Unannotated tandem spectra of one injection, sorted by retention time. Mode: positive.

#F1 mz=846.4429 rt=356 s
(91.038 | 36) / (119.086 | 999) / (120.088 | 100) / (129.057 | 48)
(133.065 | 33) / (135.081 | 296) / (147.066 | 111) / (281.139 | 171)
(282.141 | 46) / (415.211 | 504) / (416.214 | 133) / (417.210 | 53)
(437.194 | 278) / (438.198 | 45)

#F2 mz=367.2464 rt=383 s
(124.086 | 193) / (184.073 | 113) / (191.108 | 88) / (213.018 | 97)
(239.099 | 88) / (243.025 | 127) / (254.103 | 105) / (259.192 | 103)
(275.054 | 97) / (308.119 | 99) / (329.179 | 95) / (342.376 | 173)
(365.100 | 212) / (367.245 | 999)

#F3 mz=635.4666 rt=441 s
(89.001 | 86) / (109.103 | 85) / (112.027 | 96) / (165.021 | 79)
(213.001 | 101) / (295.160 | 144) / (325.230 | 86) / (331.232 | 84)
(332.230 | 185) / (335.124 | 116) / (335.253 | 146) / (351.229 | 99)
(425.265 | 91) / (635.465 | 999)

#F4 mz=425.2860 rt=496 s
(116.983 | 112) / (155.049 | 100) / (167.037 | 114) / (169.011 | 109)
(172.100 | 97) / (185.879 | 94) / (189.003 | 109) / (195.127 | 95)
(231.945 | 104) / (240.913 | 110) / (257.093 | 102) / (288.146 | 109)
(351.163 | 97) / (425.286 | 999)

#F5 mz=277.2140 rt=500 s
(105.074 | 222) / (110.056 | 133) / (117.070 | 167) / (121.032 | 111)
(133.104 | 106) / (149.024 | 999) / (155.094 | 107) / (180.861 | 133)
(190.098 | 107) / (191.089 | 127) / (204.100 | 133) / (209.194 | 131)
(210.929 | 106) / (219.105 | 173)

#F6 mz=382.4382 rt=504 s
(95.082 | 83) / (151.075 | 100) / (158.078 | 89) / (162.011 | 104)
(162.984 | 91) / (178.987 | 85) / (185.207 | 98) / (186.896 | 97)
(195.065 | 98) / (214.255 | 236) / (215.258 | 135) / (232.894 | 86)
(251.047 | 89) / (382.438 | 999)

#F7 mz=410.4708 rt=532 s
(116.981 | 62) / (123.116 | 60) / (143.975 | 67) / (173.111 | 63)
(174.987 | 78) / (186.888 | 61) / (211.113 | 64) / (214.256 | 136)
(271.207 | 65) / (303.250 | 64) / (332.904 | 62) / (346.193 | 73)
(394.193 | 61) / (410.471 | 999)

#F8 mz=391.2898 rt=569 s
(48.049 | 103) / (105.071 | 121) / (110.069 | 89) / (149.027 | 999)
(163.147 | 89) / (174.991 | 157) / (184.076 | 99) / (229.182 | 89)
(343.161 | 108) / (345.201 | 111) / (345.271 | 94) / (371.186 | 91)
(373.356 | 94) / (389.259 | 121)

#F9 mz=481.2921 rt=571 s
(97.071 | 118) / (159.043 | 137) / (187.128 | 105) / (207.102 | 101)
(237.061 | 102) / (254.977 | 99) / (259.129 | 101) / (264.866 | 112)
(272.143 | 112) / (293.147 | 128) / (349.193 | 118) / (349.287 | 109)
(467.390 | 102) / (481.292 | 999)

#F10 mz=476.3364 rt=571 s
(116.949 | 84) / (147.117 | 84) / (165.170 | 89) / (235.057 | 337)
(236.066 | 142) / (249.889 | 80) / (291.120 | 608) / (292.122 | 178)
(346.966 | 91) / (347.183 | 999) / (348.190 | 286) / (403.246 | 257)
(459.312 | 82) / (473.382 | 102)

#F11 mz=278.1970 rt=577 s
(96.089 | 125) / (105.074 | 117) / (121.030 | 163) / (121.048 | 100)
(129.068 | 94) / (149.028 | 999) / (155.090 | 111) / (176.952 | 105)
(191.090 | 115) / (203.095 | 101) / (218.118 | 160) / (220.061 | 152)
(233.135 | 129) / (278.196 | 129)

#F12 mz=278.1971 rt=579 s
(96.890 | 97) / (105.077 | 91) / (112.079 | 91) / (149.029 | 999)
(149.061 | 154) / (150.030 | 261) / (161.140 | 91) / (191.094 | 313)
(193.101 | 115) / (201.057 | 131) / (202.051 | 91) / (205.104 | 172)
(218.112 | 134) / (219.064 | 158)

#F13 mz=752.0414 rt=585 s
(78.033 | 176) / (87.045 | 999) / (117.090 | 415) / (121.070 | 223)
(133.087 | 201) / (145.081 | 145) / (175.133 | 252) / (184.891 | 145)
(200.124 | 174) / (203.127 | 259) / (233.171 | 221) / (284.811 | 254)
(381.046 | 143) / (417.245 | 230)

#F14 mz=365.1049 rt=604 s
(62.081 | 115) / (97.064 | 131) / (125.927 | 113) / (158.965 | 99)
(179.104 | 120) / (184.893 | 194) / (193.086 | 108) / (229.087 | 105)
(319.272 | 99) / (319.883 | 99) / (322.937 | 139) / (326.311 | 108)
(363.237 | 108) / (365.106 | 999)

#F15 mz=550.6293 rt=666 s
(148.981 | 164) / (158.965 | 132) / (163.003 | 140) / (181.089 | 130)
(193.006 | 151) / (193.084 | 138) / (298.355 | 164) / (301.101 | 132)
(367.113 | 125) / (376.303 | 145) / (381.222 | 128) / (458.214 | 138)
(494.260 | 134) / (550.629 | 999)

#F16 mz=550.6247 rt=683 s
(147.003 | 91) / (183.174 | 98) / (235.093 | 100) / (255.061 | 91)
(259.967 | 96) / (299.190 | 103) / (343.214 | 111) / (344.222 | 95)
(353.167 | 110) / (413.164 | 96) / (507.397 | 95) / (509.400 | 93)
(548.412 | 89) / (550.627 | 999)

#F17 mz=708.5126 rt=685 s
(439.205 | 302) / (440.208 | 83) / (495.267 | 548) / (496.272 | 280)
(497.274 | 78) / (551.330 | 999) / (552.336 | 421) / (607.392 | 715)
(607.465 | 71) / (608.395 | 379) / (609.395 | 128) / (663.458 | 592)
(664.459 | 404) / (665.461 | 92)

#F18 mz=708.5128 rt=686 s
(439.202 | 312) / (495.267 | 962) / (496.270 | 268) / (497.271 | 105)
(551.330 | 999) / (552.333 | 461) / (553.334 | 152) / (607.393 | 821)
(608.394 | 518) / (609.392 | 130) / (610.405 | 99) / (663.453 | 520)
(664.453 | 419) / (665.465 | 155)

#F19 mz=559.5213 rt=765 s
(90.977 | 44) / (123.040 | 51) / (148.985 | 44) / (155.115 | 44)
(163.075 | 53) / (172.101 | 66) / (177.020 | 44) / (218.091 | 49)
(277.031 | 46) / (288.168 | 45) / (307.229 | 52) / (443.292 | 63)
(543.848 | 51) / (559.521 | 999)

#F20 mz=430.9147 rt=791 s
(77.989 | 106) / (90.979 | 129) / (123.044 | 111) / (154.170 | 118)
(158.966 | 412) / (161.017 | 130) / (226.950 | 141) / (285.790 | 123)
(294.942 | 179) / (315.194 | 108) / (318.166 | 106) / (347.093 | 123)
(364.790 | 106) / (365.107 | 999)

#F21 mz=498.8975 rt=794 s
(90.977 | 218) / (105.067 | 120) / (121.062 | 99) / (158.963 | 351)
(172.093 | 94) / (185.981 | 109) / (189.016 | 94) / (193.085 | 98)
(226.951 | 177) / (343.213 | 102) / (347.087 | 96) / (362.918 | 111)
(365.106 | 999) / (366.107 | 145)

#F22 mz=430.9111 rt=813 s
(90.978 | 105) / (99.045 | 110) / (158.966 | 398) / (177.011 | 145)
(187.140 | 105) / (190.956 | 120) / (217.069 | 100) / (226.950 | 215)
(227.954 | 105) / (246.086 | 100) / (365.106 | 999) / (429.245 | 117)
(429.277 | 112) / (429.307 | 117)

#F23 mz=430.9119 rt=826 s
(90.976 | 184) / (147.007 | 107) / (158.965 | 480) / (173.092 | 109)
(174.108 | 114) / (191.088 | 118) / (213.015 | 123) / (226.949 | 161)
(227.036 | 105) / (229.207 | 110) / (319.147 | 109) / (365.104 | 999)
(428.305 | 97) / (429.232 | 184)

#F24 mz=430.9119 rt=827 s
(158.963 | 530) / (161.028 | 135) / (163.002 | 139) / (184.887 | 143)
(203.075 | 131) / (210.016 | 137) / (226.952 | 199) / (294.935 | 151)
(323.855 | 143) / (365.102 | 999) / (365.167 | 157) / (366.110 | 238)
(429.230 | 165) / (429.277 | 175)

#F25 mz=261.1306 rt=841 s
(119.082 | 120) / (147.079 | 123) / (155.069 | 104) / (161.095 | 156)
(164.069 | 120) / (164.112 | 136) / (165.108 | 92) / (176.123 | 93)
(179.108 | 126) / (189.091 | 122) / (191.165 | 99) / (199.084 | 90)
(204.105 | 93) / (261.131 | 999)

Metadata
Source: Homo sapiens
MS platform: maXis
Run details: method: RPLC positive mode, maXis impact HD; material: breast milk
Project: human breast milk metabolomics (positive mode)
